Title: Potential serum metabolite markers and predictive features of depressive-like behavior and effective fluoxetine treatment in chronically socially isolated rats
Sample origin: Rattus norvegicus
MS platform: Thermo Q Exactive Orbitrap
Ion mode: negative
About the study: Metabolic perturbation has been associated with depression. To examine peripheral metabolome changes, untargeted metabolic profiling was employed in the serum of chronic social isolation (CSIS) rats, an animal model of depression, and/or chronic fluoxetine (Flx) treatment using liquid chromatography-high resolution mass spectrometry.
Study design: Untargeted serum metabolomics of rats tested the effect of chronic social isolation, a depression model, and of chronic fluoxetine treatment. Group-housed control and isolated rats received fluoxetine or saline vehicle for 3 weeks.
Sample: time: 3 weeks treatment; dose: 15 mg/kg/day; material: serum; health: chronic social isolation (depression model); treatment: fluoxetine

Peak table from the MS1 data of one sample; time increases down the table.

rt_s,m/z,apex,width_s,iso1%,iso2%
1086,89.0076,1.6e4,43,-,-
1086,340.9601,1.4e4,33,-,-
1086,308.9963,1.1e4,89,-,-
1086,293.0487,1.0e4,69,-,-
1086,112.0054,9.0e3,99,-,-
1086,63.9925,7.5e3,76,-,-
1089,187.1096,1.4e5,17,-,-
1089,375.1385,1.2e5,17,-,-
1089,89.0481,7.0e4,40,-,-
1089,315.1655,5.1e4,13,-,-
1089,230.1261,3.5e4,13,-,-
1089,365.1096,3.0e4,20,-,-
1089,443.1257,2.8e4,20,-,-
1089,392.1289,1.8e4,13,-,-
1089,115.9221,7.3e3,83,-,-
1092,75.9666,9.6e3,27,-,-
1092,110.0011,7.6e3,20,-,-
1092,247.8715,7.3e3,155,-,-
1096,116.9084,2.3e5,17,-,-
1096,129.0206,3.0e4,142,-,-
1099,61.9882,5.3e5,109,-,-
1099,118.9054,2.4e5,43,-,-
1099,86.0002,1.3e5,27,-,-
1099,384.9353,1.5e4,36,-,-
1099,306.9190,1.2e4,99,-,-
1099,88.0412,1.1e4,152,-,-
1102,129.0570,4.6e5,26,-,-
1102,89.0150,5.2e4,20,-,-
1102,89.0338,4.1e4,26,-,-
1102,159.8705,2.5e4,182,-,-
1102,452.9222,9.0e3,76,-,-
1106,132.8691,4.0e5,10,-,-
1106,187.0983,2.4e4,162,-,-
1106,246.1460,1.9e4,13,-,-
1106,145.9428,1.5e4,26,-,-
1106,125.0369,8.3e3,195,-,-
1109,360.9737,1.1e4,106,-,-
1109,300.9626,1.0e4,142,-,-
1109,202.1205,8.9e3,13,-,-
1109,142.9542,7.7e3,82,-,-
1109,80.9172,7.6e3,33,-,-
1112,101.0254,3.6e5,79,-,-
1112,160.8430,2.8e5,26,-,-
1112,248.9606,3.4e4,297,-,-
1112,127.0042,7.2e3,40,-,-
1116,326.9032,1.2e4,109,-,-
1116,405.0002,9.5e3,92,-,-
1116,214.9712,8.4e3,36,-,-
1119,130.9312,5.2e4,726,-,-
1122,160.8430,3.2e5,13,-,-
1122,316.9476,2.6e4,172,-,-
1122,163.0410,6.9e3,162,-,-
1129,91.0293,2.5e5,30,-,-
1129,164.0727,1.4e4,43,-,-
1129,337.0128,1.3e4,99,-,-
1129,164.0363,1.1e4,175,-,-
1129,153.0316,8.2e3,66,-,-
1129,282.9576,7.2e3,82,-,-
1129,124.0164,7.2e3,63,-,-
1132,117.9300,1.3e4,53,-,-
1132,148.0449,1.3e4,201,-,-
1132,126.9063,8.6e3,145,-,-
1132,214.8805,7.7e3,99,-,-
1132,208.9350,7.0e3,63,-,-
1135,146.9398,2.9e5,264,-,-
1135,86.0002,1.2e5,30,-,-
1135,269.0253,1.6e4,96,-,-
1135,233.1549,1.2e4,116,-,-
1135,368.9500,9.0e3,96,-,-
1139,116.9084,2.3e5,56,-,-
1139,118.9054,2.1e5,36,-,-
1139,114.9354,9.3e3,149,-,-
1142,132.8691,4.2e5,112,-,-
1142,224.0416,7.1e3,178,-,-
1145,75.0091,3.5e5,13,-,-
1145,89.0345,4.4e4,53,-,-
1145,315.2037,1.4e4,20,-,-
1145,94.0396,8.7e3,40,-,-
1145,94.0055,8.0e3,99,-,-
1149,89.0163,4.4e4,46,-,-
1149,118.0061,8.7e3,56,-,-
1149,580.2796,7.0e3,23,-,-
1152,112.9910,1.4e4,50,-,-
1152,164.8919,1.3e4,119,-,-
1152,86.0253,9.4e3,165,-,-
1152,121.9144,7.8e3,33,-,-
1155,129.0570,4.5e5,79,-,-
1155,126.9371,4.3e5,46,-,-
1155,89.0023,7.6e4,33,-,-
1155,89.0342,4.2e4,86,-,-
1155,82.9464,1.9e4,538,-,-
1155,324.9238,1.4e4,145,-,-
1155,192.9892,1.2e4,23,-,-
1155,85.0299,1.1e4,56,-,-
1155,302.9418,8.8e3,145,-,-
1155,119.0264,8.1e3,20,-,-
1158,75.0089,4.0e5,20,-,-
1158,89.0480,6.5e4,13,-,-
1158,89.0034,5.1e4,26,-,-
1158,94.9257,2.3e4,195,-,-
1158,89.0421,1.3e4,49,-,-
1165,75.0090,3.5e5,33,-,-
1165,63.9925,9.0e3,36,-,-
1168,292.9866,1.7e4,175,-,-
1168,129.0319,1.4e4,59,-,-
1168,229.9373,7.0e3,86,-,-
1172,128.9343,2.9e5,297,-,-
1175,126.9371,4.1e5,20,-,-
1175,346.9680,1.1e4,142,-,-
1178,120.9025,7.4e4,214,-,-
1178,89.0473,7.4e4,69,-,-
1178,122.8996,1.0e4,149,-,-
1178,127.0047,8.2e3,49,-,-
1185,77.0156,1.2e4,40,-,-
1188,116.9085,2.1e5,30,-,-
1191,71.0139,8.6e4,40,6,-
1191,89.0352,5.2e4,13,-,-
1191,103.9531,8.8e3,86,-,-
1191,116.0447,8.8e3,274,-,-
1195,129.0571,4.5e5,50,-,-
1195,75.0090,3.6e5,17,-,-
1195,174.9473,1.9e4,17,-,-
1195,173.1190,9.2e3,122,-,-
1195,152.0363,8.1e3,231,-,-
1198,318.9070,1.7e4,43,-,-
1198,235.9727,1.2e4,63,-,-
1198,112.0054,9.1e3,63,-,-
1198,216.9671,8.9e3,53,-,-
1198,210.9510,7.9e3,56,-,-
1201,174.9490,3.4e4,30,-,-
1201,354.9570,1.5e4,76,-,-
1201,434.8717,9.1e3,13,-,-
1201,159.9803,8.3e3,102,-,-
1201,186.9237,7.5e3,66,-,-
1205,146.9624,4.6e5,36,2,-
1205,178.9498,1.1e5,36,-,-
1205,118.9675,9.3e4,36,-,-
1205,174.9648,2.8e4,49,-,-
1205,191.9471,2.7e4,36,-,-
1205,372.9015,2.1e4,26,-,-
1205,130.9668,1.8e4,33,-,-
1205,310.9309,1.8e4,50,-,-
1205,174.9671,1.4e4,33,-,-
1205,130.8763,1.2e4,53,-,-
1205,388.8734,1.0e4,50,-,-
1205,177.9531,9.5e3,20,-,-
1205,247.8718,9.0e3,63,-,-
1205,182.9467,7.8e3,33,-,-
1205,153.9010,7.8e3,17,-,-
1205,124.8869,6.9e3,40,-,-
1208,126.9372,3.0e5,20,-,-
1208,218.9827,2.7e5,49,6,-
1208,175.9603,1.4e5,43,-,-
1208,304.9140,1.1e5,26,8,-
1208,188.9725,9.1e4,40,-,-
1208,242.9436,6.6e4,43,-,-
1208,176.9611,5.4e4,40,-,-
1208,286.9696,4.7e4,59,-,-
1208,348.9403,4.7e4,26,-,-
1208,320.8862,4.5e4,43,-,-
1208,263.0084,3.5e4,73,-,-
1208,166.9252,2.1e4,36,-,-
1208,208.9540,2.1e4,53,-,-
1208,416.9276,1.9e4,30,-,-
1208,460.9538,1.2e4,26,-,-
1208,150.9552,1.0e4,43,-,-
1208,452.9221,9.7e3,56,-,-
1208,484.9147,9.3e3,33,-,-
1208,318.9297,9.1e3,23,-,-
1208,166.0518,8.4e3,73,-,-
1208,136.9336,7.2e3,53,-,-
1211,164.9281,4.7e4,49,-,-
1211,176.9530,3.1e4,36,-,-
1211,392.9666,1.7e4,33,-,-
1211,77.0156,1.2e4,30,-,-
1211,386.8943,1.1e4,40,-,-
1211,504.9801,7.3e3,36,-,-
1211,232.9983,6.9e3,33,-,-
1215,122.0261,1.2e5,547,-,-
1215,71.0139,8.7e4,13,-,-
1215,174.8658,9.4e3,66,-,-
1215,88.0413,8.9e3,56,-,-
1215,146.0259,7.2e3,105,-,-
1215,172.9775,7.2e3,49,-,-
1215,310.8579,7.1e3,43,-,-
1215,191.1086,7.0e3,155,-,-
1218,61.9883,4.2e5,16,-,-
1218,132.8691,3.7e5,30,-,-
1218,75.0090,3.5e5,23,-,-
1218,116.9085,2.0e5,13,-,-
1218,197.0228,1.9e4,112,-,-
1218,174.9632,1.8e4,36,-,-
1221,145.0518,3.9e4,20,-,-
1221,135.0771,2.0e4,554,-,-
1221,95.0257,1.5e4,270,-,-
1221,129.9609,7.4e3,30,-,-
1225,131.0725,1.2e5,63,-,-
1225,330.9958,2.5e4,82,-,-
1225,141.9136,1.2e4,66,-,-
1225,129.9375,1.1e4,453,-,-
1225,164.0364,1.1e4,53,-,-
1225,123.0213,7.7e3,56,-,-
1225,303.2329,7.7e3,72,-,-
1225,153.0317,7.2e3,76,-,-
1225,161.0273,7.0e3,211,-,-
1225,119.0264,6.9e3,56,-,-
1228,398.9833,1.3e4,102,-,-
1231,86.0002,1.3e5,33,-,-
1231,89.0025,6.3e4,63,-,-
1234,132.8691,4.1e5,49,-,-
1234,89.0077,1.6e4,26,-,-
1234,121.0723,1.1e4,105,-,-
1234,80.9172,1.0e4,403,-,-
1234,171.9874,9.4e3,69,-,-
1234,112.0055,7.0e3,109,-,-
1238,160.8430,3.9e5,115,-,-
1238,129.0207,2.5e4,125,-,-
1238,169.0879,1.0e4,228,-,-
1238,199.8875,7.3e3,76,-,-
1238,165.0203,7.1e3,33,-,-
1238,332.9789,6.9e3,125,-,-
1241,129.0571,4.5e5,53,-,-
1241,89.0473,7.1e4,62,-,-
1241,73.0296,2.2e4,268,-,-
1241,185.0131,1.3e4,82,-,-
1241,139.0048,8.0e3,36,-,-
1241,121.9145,6.9e3,125,-,-
1244,265.1478,7.3e3,13,-,-
1244,115.0050,6.9e3,49,-,-
1251,61.9882,4.7e5,53,-,-
1251,240.9469,7.6e3,49,-,-
1254,126.9372,4.0e5,56,-,-
1257,126.9063,9.5e3,178,-,-
1261,137.0255,7.9e4,347,-,-
1261,118.0061,8.1e3,135,-,-
1264,75.0090,3.5e5,49,-,-
1264,120.9024,7.0e4,16,-,-
1264,77.0156,1.2e4,26,-,-
1264,202.0422,1.0e4,26,-,-
1264,123.0100,9.2e3,181,-,-
1264,176.0572,7.5e3,76,-,-
1267,91.0293,2.3e5,43,-,-
1267,116.9085,2.2e5,56,-,-
1267,157.0879,1.3e4,314,-,-
1267,186.9546,6.9e3,26,-,-
1271,101.0254,2.3e5,26,-,-
1271,292.9866,1.2e4,99,-,-
1271,154.9973,7.6e3,53,-,-
1271,121.0057,7.1e3,92,-,-
1271,177.0130,7.1e3,53,-,-
1274,118.9054,2.1e5,30,-,-
1277,103.9212,8.3e3,72,-,-
1277,180.9245,6.9e3,181,-,-
1280,160.8430,4.9e5,46,-,-
1280,132.8691,3.7e5,16,-,-
1280,89.0169,3.5e4,56,-,-
1280,87.0208,8.3e3,59,-,-
1284,90.0196,3.9e4,711,-,-
1287,166.0518,8.2e3,79,-,-
1290,218.9639,8.1e3,36,-,-
1294,127.9406,1.3e4,268,-,-
1294,164.0364,7.0e3,198,-,-
1297,116.9085,2.4e5,56,-,-
1297,120.9025,7.7e4,59,-,-
1297,186.0464,1.1e4,105,-,-
1297,346.9682,8.8e3,33,-,-
1297,337.0128,8.7e3,128,-,-
1297,368.9499,7.7e3,72,-,-
1297,142.9543,7.6e3,129,-,-
1297,160.8399,7.4e3,53,-,-
1300,160.8430,5.5e5,69,-,-
1300,129.0571,4.3e5,63,-,-
1300,132.8691,3.9e5,30,-,-
1300,75.0090,3.4e5,16,-,-
1300,155.8753,1.7e5,639,-,-
1300,187.0427,4.2e4,92,-,-
1300,89.0342,3.6e4,23,-,-
1300,93.0086,2.9e4,820,-,-
1300,221.0127,1.8e4,92,-,-
1300,128.0543,1.6e4,36,-,-
1300,89.0428,1.4e4,39,-,-
1300,112.9909,1.4e4,79,-,-
1300,77.0157,1.2e4,36,-,-
1300,94.9815,1.0e4,26,-,-
1300,94.0052,8.8e3,20,-,-
1300,120.0582,7.0e3,30,-,-
1303,129.0400,9.5e3,69,-,-
1303,164.0728,6.9e3,36,-,-
1307,126.9372,4.1e5,59,-,-
1307,91.0293,2.3e5,49,-,-
1307,128.0462,2.1e4,353,-,-
1307,304.0252,9.7e3,79,-,-
1307,61.9893,7.0e3,46,-,-
1310,118.9054,2.3e5,39,-,-
1317,75.0090,3.5e5,63,-,-
1317,89.0039,4.1e4,20,-,-
1317,269.0254,1.2e4,135,-,-
1317,173.1190,9.1e3,222,-,-
1317,247.8716,7.8e3,159,-,-
1320,89.0350,5.6e4,13,-,-
1320,138.8614,2.1e4,539,-,-
1323,148.9712,8.2e3,92,-,-
1326,75.0090,3.3e5,16,-,-
1326,89.0476,7.1e4,40,-,-
1326,162.8950,3.5e4,165,-,-
1326,112.9830,1.3e4,56,-,-
1326,229.9526,1.3e4,138,-,-
1326,123.0294,1.2e4,376,-,-
1326,155.0725,7.0e3,56,-,-
1330,89.0337,4.3e4,23,-,-
1330,89.0019,4.2e4,20,-,-
1330,139.0048,7.5e3,142,-,-
1333,116.9084,2.5e5,13,-,-
1333,89.0158,3.4e4,79,-,-
1333,103.9526,9.7e3,96,-,-
1333,224.0416,7.8e3,115,-,-
1336,89.0461,2.2e4,16,-,-
1336,92.9297,2.1e4,13,-,-
1336,77.0155,1.2e4,20,-,-
1336,236.9552,9.4e3,26,-,-
1340,192.9294,2.7e5,26,4,39
1340,90.9340,6.1e4,26,-,-
1340,148.9400,1.9e4,20,-,-
1340,206.9450,1.7e4,23,-,-
1340,260.9161,1.2e4,20,-,-
1340,150.9172,8.5e3,13,-,-
1340,258.9368,7.7e3,26,-,-
1343,132.8691,4.3e5,43,-,-
1343,146.9245,1.4e5,23,-,-
1343,148.9198,4.6e4,23,-,-
1343,190.9504,2.9e4,26,-,-
1343,89.0042,2.6e4,23,-,-
1343,196.9225,1.9e4,16,-,-
1343,102.9345,1.7e4,23,-,-
1343,89.0075,1.7e4,83,-,-
1343,89.0423,1.5e4,63,-,-
1343,338.8588,1.1e4,26,-,-
1343,306.9191,1.0e4,181,-,-
1343,336.8798,8.9e3,63,-,-
1343,78.9595,7.6e3,66,-,-
1343,221.1550,7.5e3,23,-,-
1346,117.0571,1.1e5,336,-,-
1346,84.9436,1.5e4,476,-,-
1346,178.8436,8.6e3,99,-,-
1346,302.9630,7.6e3,26,-,-
1350,129.0570,4.2e5,36,-,-
1350,118.9054,2.4e5,20,-,-
1350,120.9025,7.9e4,43,-,-
1353,126.9372,4.3e5,30,-,-
1353,146.9398,2.9e5,155,-,-
1353,136.8644,1.3e5,553,-,-
1353,153.0316,7.4e3,66,-,-
1356,128.9343,2.8e5,102,-,-
1356,116.9084,2.4e5,59,-,-
1356,77.0156,1.5e4,16,-,-
1356,265.1476,1.2e4,26,-,-
1356,94.0054,9.9e3,89,-,-
1356,330.9960,7.0e3,23,-,-
1359,89.0475,6.3e4,33,-,-
1359,163.8406,1.8e4,79,-,-
1363,89.0027,6.8e4,109,-,-
1363,112.9910,1.3e4,93,-,-
1363,193.9273,1.3e4,26,-,-
1366,89.0344,5.5e4,39,-,-
1366,302.9420,1.4e4,83,-,-
1366,176.8441,9.5e3,313,-,-
1369,61.9882,5.1e5,152,-,-
1369,324.9238,1.9e4,123,-,-
1369,218.8916,1.3e4,50,-,-
1369,127.8714,1.2e4,73,-,-
1369,346.9680,1.0e4,153,-,-
1369,201.9273,1.0e4,50,-,-
1369,179.9213,8.5e3,23,-,-
1369,212.8818,8.3e3,56,-,-
1373,132.8691,4.4e5,66,-,-
1373,75.0089,3.4e5,16,-,-
1373,126.8822,1.7e5,16,-,-
1373,159.8796,7.2e4,63,-,-
1373,161.8767,4.9e4,66,-,-
1373,224.9092,2.5e4,23,-,-
1373,186.9546,1.4e4,36,-,-
1373,168.8764,1.3e4,40,-,-
1373,268.9519,1.3e4,33,-,-
1373,77.0152,1.2e4,23,-,-
1373,278.9807,1.1e4,33,-,-
1373,163.8739,1.1e4,33,-,-
1373,124.8868,1.1e4,43,-,-
1373,92.9208,1.1e4,13,-,-
1373,254.8056,1.0e4,43,-,-
1373,149.8883,9.9e3,30,-,-
1373,186.8984,9.7e3,20,-,-
1373,105.9370,9.7e3,36,-,-
1373,159.0309,7.2e3,142,-,-
1376,188.9499,1.9e5,53,5,-
1376,144.9604,1.2e5,50,5,-
1376,128.8793,1.0e5,46,-,-
1376,204.9446,6.9e4,33,-,-
1376,144.9444,6.8e4,33,-,-
1376,180.9005,6.5e4,30,-,-
1376,334.8794,5.6e4,26,-,-
